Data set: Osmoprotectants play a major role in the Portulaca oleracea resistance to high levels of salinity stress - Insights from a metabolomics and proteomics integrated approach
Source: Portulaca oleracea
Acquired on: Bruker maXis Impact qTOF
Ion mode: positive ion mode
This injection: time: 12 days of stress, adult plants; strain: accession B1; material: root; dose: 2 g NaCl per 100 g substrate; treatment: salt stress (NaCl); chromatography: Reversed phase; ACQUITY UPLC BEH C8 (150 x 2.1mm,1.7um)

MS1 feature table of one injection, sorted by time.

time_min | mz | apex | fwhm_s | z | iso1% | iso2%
14.35 | 297.241 | 1.0e3 | 6 | - | - | -
14.35 | 706.648 | 9.6e2 | 13 | - | - | -
14.35 | 954.682 | 8.8e2 | 17 | - | - | -
14.35 | 355.009 | 7.5e2 | 4 | - | - | -
14.35 | 875.304 | 7.4e2 | 3 | - | - | -
14.36 | 306.894 | 1.0e3 | 62 | - | - | -
14.37 | 471.794 | 1.3e3 | 3 | - | - | -
14.37 | 486.307 | 7.8e2 | 7 | - | - | -
14.38 | 781.059 | 8.0e2 | 4 | - | - | -
14.38 | 926.662 | 7.3e2 | 5 | - | - | -
14.38 | 896.642 | 7.4e2 | 9 | - | - | -
14.39 | 867.620 | 8.9e2 | 10 | - | - | -
14.43 | 751.536 | 8.3e2 | 8 | - | - | -
14.43 | 810.079 | 8.2e2 | 8 | - | - | -
14.43 | 722.514 | 7.2e2 | 6 | - | - | -
14.43 | 522.598 | 1.1e3 | 23 | - | - | -
14.43 | 758.885 | 9.8e2 | 18 | - | - | -
14.44 | 838.600 | 8.2e2 | 21 | - | - | -
14.45 | 479.238 | 9.6e2 | 9 | - | - | -
14.45 | 955.185 | 8.2e2 | 12 | - | - | -
14.45 | 473.829 | 7.8e2 | 4 | - | - | -
14.45 | 855.622 | 7.6e2 | 7 | - | - | -
14.46 | 297.242 | 8.2e2 | 7 | - | - | -
14.47 | 897.141 | 8.0e2 | 17 | - | - | -
14.48 | 797.245 | 8.4e2 | 4 | - | - | -
14.49 | 377.327 | 9.2e2 | 5 | - | - | -
14.49 | 868.121 | 8.8e2 | 26 | - | - | -
14.50 | 367.113 | 9.8e2 | 17 | - | - | -
14.50 | 720.190 | 9.2e2 | 22 | - | - | -
14.51 | 901.717 | 9.6e2 | 11 | - | - | -
14.51 | 836.607 | 9.1e2 | 4 | - | - | -
14.52 | 871.749 | 8.8e2 | 10 | - | - | -
14.52 | 513.842 | 8.8e2 | 3 | - | - | -
14.52 | 468.390 | 8.6e2 | 22 | - | - | -
14.53 | 430.913 | 1.1e3 | 11 | - | - | -
14.53 | 816.927 | 8.8e2 | 13 | - | - | -
14.53 | 353.266 | 7.1e2 | 12 | - | - | -
14.53 | 550.629 | 8.4e2 | 11 | - | - | -
14.54 | 491.838 | 8.5e2 | 6 | - | - | -
14.54 | 894.650 | 7.7e2 | 9 | - | - | -
14.54 | 526.430 | 7.1e2 | 9 | - | - | -
14.56 | 424.896 | 1.2e3 | 13 | - | - | -
14.56 | 751.533 | 7.9e2 | 5 | - | - | -
14.57 | 397.271 | 8.4e2 | 8 | - | - | -
14.57 | 728.583 | 8.1e2 | 10 | - | - | -
14.57 | 1041.745 | 7.5e2 | 2 | - | - | -
14.58 | 308.195 | 9.2e2 | 6 | - | - | -
14.58 | 315.157 | 8.2e2 | 5 | - | - | -
14.58 | 361.027 | 7.8e2 | 3 | - | - | -
14.58 | 839.100 | 1.0e3 | 42 | - | - | -
14.58 | 983.703 | 8.7e2 | 8 | - | - | -
14.59 | 486.307 | 8.8e2 | 7 | - | - | -
14.59 | 507.512 | 8.0e2 | 3 | - | - | -
14.59 | 752.037 | 7.4e2 | 3 | - | - | -
14.60 | 297.242 | 8.5e2 | 5 | - | - | -
14.60 | 722.516 | 8.4e2 | 33 | - | - | -
14.61 | 681.493 | 1.1e3 | 27 | - | - | -
14.62 | 739.868 | 7.4e2 | 5 | - | - | -
14.63 | 453.786 | 1.0e3 | 3 | - | - | -
14.63 | 896.641 | 8.2e2 | 13 | - | - | -
14.63 | 984.205 | 8.2e2 | 13 | - | - | -
14.63 | 874.967 | 7.1e2 | 10 | - | - | -
14.64 | 433.331 | 1.1e3 | 8 | - | - | -
14.65 | 809.578 | 1.0e3 | 5 | - | - | -
14.66 | 344.228 | 9.7e2 | 24 | - | - | -
14.66 | 1042.246 | 8.8e2 | 9 | - | - | -
14.67 | 925.662 | 1.0e3 | 24 | - | - | -
14.67 | 836.606 | 8.9e2 | 7 | - | - | -
14.68 | 780.556 | 1.1e3 | 9 | - | - | -
14.68 | 537.443 | 9.7e2 | 15 | - | - | -
14.68 | 397.270 | 8.2e2 | 5 | - | - | -
14.68 | 797.914 | 1.2e3 | 19 | - | - | -
14.68 | 955.181 | 9.6e2 | 10 | - | - | -
14.68 | 816.926 | 8.7e2 | 14 | - | - | -
14.68 | 438.378 | 8.5e2 | 22 | - | - | -
14.68 | 894.316 | 7.4e2 | 3 | - | - | -
14.69 | 306.895 | 1.0e3 | 29 | - | - | -
14.72 | 810.080 | 1.1e3 | 14 | - | - | -
14.72 | 758.551 | 8.6e2 | 4 | - | - | -
14.73 | 681.161 | 8.1e2 | 5 | - | - | -
14.73 | 299.258 | 7.4e2 | 8 | - | - | -
14.73 | 486.308 | 9.6e2 | 6 | - | - | -
14.73 | 777.895 | 8.5e2 | 7 | - | - | -
14.74 | 857.741 | 1.0e3 | 12 | - | - | -
14.74 | 897.143 | 9.7e2 | 3 | - | - | -
14.74 | 359.315 | 9.0e2 | 6 | - | - | -
14.74 | 424.896 | 8.5e2 | 24 | - | - | -
14.75 | 505.853 | 1.2e3 | 13 | - | - | -
14.75 | 877.666 | 1.1e3 | 9 | - | - | -
14.75 | 479.238 | 8.2e2 | 6 | - | - | -
14.75 | 571.390 | 7.8e2 | 5 | - | - | -
14.76 | 867.619 | 1.1e3 | 40 | - | - | -
14.77 | 471.795 | 1.2e3 | 16 | - | - | -
14.77 | 818.721 | 9.8e2 | 10 | - | - | -
14.78 | 856.738 | 1.3e3 | 15 | - | - | -
14.79 | 700.508 | 9.7e2 | 5 | - | - | -
14.83 | 297.242 | 8.8e2 | 6 | - | - | -
14.83 | 855.619 | 8.9e2 | 7 | - | - | -
14.84 | 896.641 | 1.1e3 | 17 | - | - | -
14.84 | 363.312 | 8.1e2 | 4 | - | - | -
